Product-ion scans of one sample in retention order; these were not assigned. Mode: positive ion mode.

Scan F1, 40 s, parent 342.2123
Product m/z  Relative
85.030       47
89.061       43
105.071      31
117.091      54
127.041      43
133.065      77
135.103      30
136.039      165
137.061      55
152.035      43
164.034      999
165.091      41
182.045      160
182.084      38

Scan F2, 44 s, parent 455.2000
Product m/z  Relative
80.035       169
87.948       163
91.040       157
105.072      174
110.142      181
122.099      207
151.017      200
163.041      590
201.010      739
219.022      770
245.000      199
263.011      999

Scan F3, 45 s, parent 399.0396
Product m/z  Relative
157.035      321
159.050      895
177.061      549
185.030      389
186.991      373
194.081      330
203.040      485
205.005      362
219.018      392
225.064      326
244.997      474
263.007      999
297.045      430
323.025      370

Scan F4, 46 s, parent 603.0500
Product m/z  Relative
173.015      125
175.031      148
186.994      96
201.007      297
205.005      85
219.017      587
237.032      196
244.997      490
263.007      999
264.014      70
281.021      75
371.034      67
415.018      320
433.034      69

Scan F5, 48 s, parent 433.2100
Product m/z  Relative
83.050       67
85.030       55
111.044      141
129.056      66
155.070      999
156.076      110
173.081      232
191.110      86
217.107      160
219.105      62
237.112      132
263.008      96
389.188      69
433.207      326

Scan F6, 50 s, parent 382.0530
Product m/z  Relative
75.052       174
85.030       230
97.029       189
105.071      267
122.098      332
163.041      999
185.043      245
207.033      380
208.915      216
233.970      201
257.103      341
269.089      215
287.104      364
297.096      191

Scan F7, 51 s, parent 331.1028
Product m/z  Relative
81.071       37
85.029       276
97.030       98
107.051      65
109.030      30
127.040      95
145.050      133
152.071      219
153.057      72
170.083      76
194.084      75
287.111      143
308.904      34
331.100      999

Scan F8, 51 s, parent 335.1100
Product m/z  Relative
85.030       86
97.030       71
109.030      80
122.098      58
127.040      76
129.056      55
137.062      212
148.051      48
163.041      77
175.089      74
207.824      57
281.092      54
292.707      71
335.110      999

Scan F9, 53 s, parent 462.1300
Product m/z  Relative
85.030       70
163.040      37
208.060      999
209.064      124
282.061      398
283.069      63

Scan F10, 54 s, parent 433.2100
Product m/z  Relative
83.050       85
111.044      115
155.070      999
156.074      107
173.081      175
178.050      122
191.109      62
217.107      158
219.105      71
237.113      133
252.054      72
366.079      104
389.187      83
433.206      366

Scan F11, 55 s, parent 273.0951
Product m/z  Relative
87.045       53
96.082       185
97.030       57
99.045       52
114.093      98
164.036      99
169.089      77
186.992      76
195.993      55
209.167      173
212.143      51
227.175      999
228.180      374
273.095      698

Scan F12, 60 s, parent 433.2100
Product m/z  Relative
83.051       87
111.045      142
155.070      999
156.074      106
173.081      210
178.050      117
179.056      87
191.109      85
198.025      79
217.108      156
219.105      80
237.112      176
389.188      78
433.208      323

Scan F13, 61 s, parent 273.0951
Product m/z  Relative
81.035       64
87.046       54
109.029      41
114.093      43
127.041      160
142.852      37
152.005      35
169.036      51
227.175      470
228.182      146
229.121      46
232.929      45
237.802      40
273.094      999

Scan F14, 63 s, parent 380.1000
Product m/z  Relative
141.814      41
149.000      39
163.039      424
195.961      40
199.063      44
218.045      46
219.052      44
228.251      44
244.283      38
263.753      42
298.701      38
380.095      999

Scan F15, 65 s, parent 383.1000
Product m/z  Relative
85.030       63
135.045      58
145.030      61
163.039      999
164.044      106
177.056      51
185.044      157
207.032      308
221.045      98
247.067      48
275.093      97
293.291      47
365.053      59

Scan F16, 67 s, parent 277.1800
Product m/z  Relative
85.030       21
87.045       518
127.040      26
149.026      70
158.082      36
163.041      127
172.097      999
173.103      117

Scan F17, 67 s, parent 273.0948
Product m/z  Relative
81.035       23
87.045       29
99.046       67
127.041      80
143.003      22
163.041      28
169.037      71
187.047      27
217.107      25
227.177      19
249.031      30
267.041      23
268.045      20
273.094      999

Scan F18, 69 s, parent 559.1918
Product m/z  Relative
144.082      34
146.062      210
159.094      41
163.039      136
188.071      999
189.074      131
205.097      280
206.104      44

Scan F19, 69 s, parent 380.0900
Product m/z  Relative
83.983       25
85.030       22
107.050      30
120.999      23
145.030      58
163.041      518
185.044      25
214.221      26
218.046      133
306.835      26
337.090      33
380.095      999

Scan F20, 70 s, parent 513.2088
Product m/z  Relative
144.083      50
146.060      197
163.039      95
188.071      999
189.074      123
205.097      301
206.104      46

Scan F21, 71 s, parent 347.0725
Product m/z  Relative
97.030       66
98.977       136
102.093      227
116.987      102
219.020      117
237.032      168
261.068      72
279.047      62
279.075      999
280.083      130
297.090      123
301.130      71
321.092      125
347.078      60

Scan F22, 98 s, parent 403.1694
Product m/z  Relative
145.030      40
150.057      43
163.039      139
177.055      58
178.052      403
179.055      33
180.066      108
196.061      160
207.065      126
207.138      60
208.060      999
224.055      117
226.071      136
234.972      34

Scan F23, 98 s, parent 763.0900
Product m/z  Relative
163.039      331
164.045      30
185.021      165
230.979      29
231.011      999
232.014      65
393.042      357
394.080      175

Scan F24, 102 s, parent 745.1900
Product m/z  Relative
150.055      72
163.039      202
178.050      999
179.053      98
196.060      452
197.063      44
208.060      43
231.011      100
375.123      113
376.133      24
377.085      56
393.050      34

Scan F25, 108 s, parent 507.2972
Product m/z  Relative
112.114      78
119.050      133
120.059      72
155.118      190
163.041      55
172.146      27
212.179      71
243.217      99
265.085      404
266.093      80
419.203      44
464.258      28
476.263      54
507.297      999

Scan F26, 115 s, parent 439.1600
Product m/z  Relative
147.045      20
163.041      26
177.057      26
199.135      25
203.053      242
402.026      20
421.147      999
422.150      285
423.160      27
439.157      446

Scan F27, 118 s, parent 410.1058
Product m/z  Relative
176.071      83
185.042      296
203.052      472
222.079      43
229.120      88
230.046      64
231.102      45
248.029      48
248.053      999
249.056      147
249.111      27
266.982      112
344.995      34
394.022      35

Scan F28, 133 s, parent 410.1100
Product m/z  Relative
95.011       200
96.019       203
97.026       250
113.021      242
125.021      190
127.037      182
128.045      171
141.052      216
157.047      258
169.047      471
185.042      388
231.048      245
379.087      999
380.092      242

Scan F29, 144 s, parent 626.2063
Product m/z  Relative
95.012       84
97.028       77
113.022      88
125.022      76
141.054      79
157.049      92
169.047      155
185.042      299
231.047      353
285.087      118
301.035      203
379.087      999
380.092      291
410.106      167

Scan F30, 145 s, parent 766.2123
Product m/z  Relative
85.029       46
96.019       41
127.039      87
128.046      43
157.049      74
166.051      141
169.049      80
185.045      129
231.047      238
335.116      112
379.092      999
380.098      270
409.189      36
410.111      105

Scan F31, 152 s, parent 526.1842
Product m/z  Relative
263.086      200
265.097      659
293.092      999
294.103      237
303.049      196
309.086      302
311.103      467
323.102      185
337.082      565
339.097      257
355.093      395
369.108      913
370.111      236
476.146      233

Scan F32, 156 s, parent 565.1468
Product m/z  Relative
204.066      802
299.054      489
301.118      799
337.070      394
343.128      472
353.065      866
365.065      423
379.081      514
383.076      999
409.091      452
419.097      659
493.112      481
511.123      678
529.133      589

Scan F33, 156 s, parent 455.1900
Product m/z  Relative
85.030       824
87.045       271
109.030      287
127.040      419
189.130      247
191.146      891
203.055      338
207.067      308
207.994      217
209.157      363
219.021      264
271.044      404
277.182      999
425.145      268

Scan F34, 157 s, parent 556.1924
Product m/z  Relative
279.076      62
293.093      57
295.108      119
321.087      39
323.102      42
325.123      37
339.097      87
353.114      55
367.092      169
368.098      78
369.107      35
399.119      999
400.122      288
401.134      47

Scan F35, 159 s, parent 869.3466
Product m/z  Relative
138.093      163
166.086      318
204.069      397
301.124      202
325.121      120
333.144      999
334.147      320
351.105      308
383.128      159
504.188      196
536.213      209
657.271      180
682.272      94
730.298      219

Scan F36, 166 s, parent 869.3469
Product m/z  Relative
136.077      79
166.087      123
204.069      208
333.144      999
334.147      159
351.098      108
351.161      79
353.113      98
371.125      109
472.159      89
657.252      103
680.258      84
713.294      76
730.296      77

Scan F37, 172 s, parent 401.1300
Product m/z  Relative
127.041      48
167.073      49
177.057      42
267.116      53
281.092      65
295.107      222
296.117      77
323.107      44
326.089      97
341.113      747
342.116      211
369.108      489
370.111      129
401.134      999

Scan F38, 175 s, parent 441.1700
Product m/z  Relative
85.030       28
95.087       31
133.102      14
184.074      65
193.123      31
245.063      53
289.052      53
355.172      160
356.181      26
368.131      14
383.149      76
397.183      599
398.187      142
441.172      999

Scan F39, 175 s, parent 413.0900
Product m/z  Relative
287.054      224
299.055      999
300.058      174
313.070      165
323.055      198
325.070      226
329.065      176
339.055      288
339.091      221
353.065      257
367.081      254
395.076      643
396.079      245
413.086      394

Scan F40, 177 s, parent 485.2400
Product m/z  Relative
85.029       10
95.087       12
109.102      10
123.118      7
127.040      7
137.134      7
227.055      9
271.047      28
399.237      52
400.246      9
403.038      12
441.246      143
442.255      38
485.236      999

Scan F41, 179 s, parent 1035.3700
Product m/z  Relative
85.029       116
299.055      440
311.055      79
325.072      71
329.066      106
339.092      75
353.066      92
367.081      205
395.077      449
396.078      118
413.087      557
414.091      133
431.097      999
432.101      271

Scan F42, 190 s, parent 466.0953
Product m/z  Relative
79.017       154
85.030       142
89.061       193
93.071       134
124.013      250
127.041      138
135.119      157
197.042      999
211.113      189
225.041      136
231.051      153
259.134      179
435.077      503
436.089      154

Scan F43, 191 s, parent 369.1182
Product m/z  Relative
81.071       24
85.029       23
119.050      102
123.118      55
127.041      54
147.044      112
167.072      35
175.041      366
202.110      57
207.065      999
208.072      140

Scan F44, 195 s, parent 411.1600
Product m/z  Relative
107.087      49
117.091      250
145.103      62
163.113      30
173.098      56
175.136      89
205.125      34
215.110      60
299.055      108
339.090      49
365.165      64
367.277      77
395.076      103
411.162      999

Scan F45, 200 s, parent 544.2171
Product m/z  Relative
127.041      68
181.088      107
195.105      52
209.106      53
220.099      55
221.108      76
235.120      122
254.138      410
255.145      81
266.138      133
284.149      999
285.153      242
498.211      227
499.225      84

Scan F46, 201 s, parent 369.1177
Product m/z  Relative
81.035       47
81.071       41
85.029       36
119.049      114
123.118      41
127.041      50
147.046      117
167.072      51
175.039      449
176.045      55
202.109      32
207.065      999
208.069      115
351.113      61

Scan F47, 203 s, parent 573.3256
Product m/z  Relative
85.029       18
97.030       20
109.023      20
109.030      86
127.040      28
207.067      25
323.096      27
341.105      17
343.172      104
393.269      70
509.108      16
527.329      60
529.344      18
573.324      999

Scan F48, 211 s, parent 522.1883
Product m/z  Relative
81.071       126
191.058      49
279.077      68
293.097      52
295.108      149
323.108      49
339.097      100
367.092      185
368.099      83
369.107      83
399.071      55
399.118      999
400.122      360
401.135      57

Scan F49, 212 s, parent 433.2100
Product m/z  Relative
83.051       72
111.046      159
127.040      25
127.077      26
129.056      63
155.070      999
156.076      110
173.081      200
217.111      116
331.087      51
389.182      85
433.209      332

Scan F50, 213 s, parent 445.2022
Product m/z  Relative
81.071       38
85.030       37
127.040      47
133.066      133
187.062      41
197.153      38
257.132      52
313.074      38
324.114      35
359.208      93
379.086      91
401.214      570
402.227      135
445.204      999

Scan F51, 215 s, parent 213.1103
Product m/z  Relative
81.071       264
88.077       294
93.071       132
95.087       306
109.030      235
119.087      193
121.103      180
127.039      493
130.088      243
162.020      318
171.025      383
195.141      130
198.053      409
213.110      999

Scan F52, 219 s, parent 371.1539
Product m/z  Relative
81.071       47
88.077       62
123.118      53
124.077      105
133.091      907
134.094      67
164.107      763
165.081      999
165.113      123
166.082      113
168.104      220
192.116      361
193.120      59
371.153      476

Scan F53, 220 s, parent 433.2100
Product m/z  Relative
81.071       25
83.050       80
111.045      141
127.040      21
127.076      28
129.056      24
155.070      999
156.074      117
173.081      227
217.107      153
389.182      105
433.208      341

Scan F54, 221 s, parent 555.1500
Product m/z  Relative
81.035       142
109.029      701
127.041      123
149.061      65
177.055      362
209.081      396
237.079      167
322.086      73
323.092      577
324.095      238
331.081      197
340.094      999
341.097      227
449.132      171

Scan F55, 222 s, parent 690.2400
Product m/z  Relative
142.123      198
154.125      171
188.128      169
200.128      999
201.132      144
299.055      251
315.055      131
327.050      173
329.065      238
395.076      210
413.087      492
414.098      112
428.134      152
482.145      174

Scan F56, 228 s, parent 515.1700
Product m/z  Relative
109.029      62
127.039      60
145.028      214
177.055      999
178.058      113
303.086      73
363.067      71
407.058      256
408.062      71

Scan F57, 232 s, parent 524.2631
Product m/z  Relative
111.046      125
127.041      98
137.060      733
147.119      93
203.180      147
231.178      206
249.184      177
277.180      999
278.183      226
295.190      364
351.216      686
352.219      213
383.243      482
384.247      142

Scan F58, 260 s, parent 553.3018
Product m/z  Relative
125.073      50
241.299      56
331.084      67
392.443      61
491.461      56
535.310      115
536.308      78
553.299      999

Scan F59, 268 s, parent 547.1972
Product m/z  Relative
91.056       32
119.051      110
147.044      999
148.049      77
167.072      46
229.090      77
231.104      39
308.106      28
323.130      25
337.111      31
351.127      75
368.128      79
383.149      339
384.158      88

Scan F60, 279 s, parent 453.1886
Product m/z  Relative
319.119      16
453.188      999

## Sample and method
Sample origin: Zea mays
Instrument: Q-Exactive
Method: Q-Exactive LC-MS/MS
Health: infected
Project: 3D-Maize I
Repository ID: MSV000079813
